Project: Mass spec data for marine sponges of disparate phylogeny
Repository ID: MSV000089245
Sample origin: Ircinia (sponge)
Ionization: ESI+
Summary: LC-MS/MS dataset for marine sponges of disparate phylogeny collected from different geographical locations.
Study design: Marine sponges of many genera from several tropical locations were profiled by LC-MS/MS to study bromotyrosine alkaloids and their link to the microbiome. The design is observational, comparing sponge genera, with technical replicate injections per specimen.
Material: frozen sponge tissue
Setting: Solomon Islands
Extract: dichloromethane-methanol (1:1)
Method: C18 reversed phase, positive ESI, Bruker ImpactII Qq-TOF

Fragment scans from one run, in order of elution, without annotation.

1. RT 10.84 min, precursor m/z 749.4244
{329.2106, 100}, {367.1876, 31}, {179.0695, 23}, {330.2138, 22}, {139.0382, 14}, {371.1822, 13}, {205.0856, 8}, {368.1912, 6}, {423.2363, 6}, {403.2086, 6}

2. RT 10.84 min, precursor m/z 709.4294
{329.2105, 100}, {179.0697, 23}, {330.2141, 23}, {367.1877, 19}, {139.0385, 14}, {205.0853, 11}, {349.2015, 5}, {137.1319, 5}, {381.2040, 4}, {177.0537, 4}

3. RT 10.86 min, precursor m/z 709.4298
{329.2106, 100}, {330.2140, 22}, {179.0695, 20}, {139.0386, 12}, {367.1871, 12}, {381.2033, 9}, {205.0854, 8}, {351.1937, 6}, {349.2004, 6}, {137.1323, 4}

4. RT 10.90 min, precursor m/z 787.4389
{381.2035, 100}, {429.2249, 38}, {382.2071, 24}, {430.2281, 9}, {190.0228, 9}, {367.1877, 9}, {371.1824, 8}, {383.1831, 6}, {191.0306, 6}, {329.2111, 6}

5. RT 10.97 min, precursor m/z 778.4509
{329.2108, 100}, {179.0697, 22}, {330.2144, 21}, {139.0384, 14}, {205.0857, 9}, {177.0538, 4}, {137.1320, 3}, {191.1786, 3}, {177.1635, 3}, {180.0733, 2}

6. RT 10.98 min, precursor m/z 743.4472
{383.2191, 100}, {381.2039, 33}, {384.2231, 22}, {329.2108, 16}, {382.2071, 15}, {337.1776, 9}, {401.2303, 8}, {179.0701, 4}, {190.0228, 4}, {385.2267, 3}

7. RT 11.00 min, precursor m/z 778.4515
{329.2106, 100}, {179.0697, 22}, {330.2142, 22}, {139.0385, 13}, {205.0856, 9}, {177.0543, 3}, {137.1322, 3}, {357.2036, 3}, {331.2175, 3}, {180.0728, 2}

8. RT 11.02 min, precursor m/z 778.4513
{329.2103, 100}, {179.0694, 22}, {330.2136, 22}, {139.0381, 13}, {205.0850, 9}, {357.2029, 5}, {137.1318, 3}, {177.0538, 3}, {331.2173, 3}, {177.1636, 3}

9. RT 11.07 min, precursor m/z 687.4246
{329.2104, 100}, {359.2215, 54}, {179.0697, 25}, {330.2140, 20}, {139.0383, 17}, {360.2251, 13}, {169.0489, 12}, {205.0854, 11}, {357.2034, 9}, {327.1957, 7}

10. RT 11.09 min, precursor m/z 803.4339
{381.2037, 100}, {472.2310, 48}, {445.2204, 35}, {382.2073, 23}, {473.2346, 10}, {427.2097, 9}, {446.2236, 8}, {190.0236, 6}, {803.4363, 6}, {191.0307, 4}

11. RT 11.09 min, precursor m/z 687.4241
{329.2111, 100}, {359.2218, 54}, {179.0700, 23}, {330.2146, 20}, {139.0384, 18}, {360.2260, 14}, {169.0491, 13}, {205.0854, 10}, {357.2043, 10}, {191.1793, 7}

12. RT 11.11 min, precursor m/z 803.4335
{381.2034, 100}, {472.2306, 46}, {445.2198, 35}, {382.2072, 24}, {473.2347, 10}, {427.2097, 9}, {446.2236, 7}, {190.0233, 6}, {803.4344, 5}, {191.0308, 5}
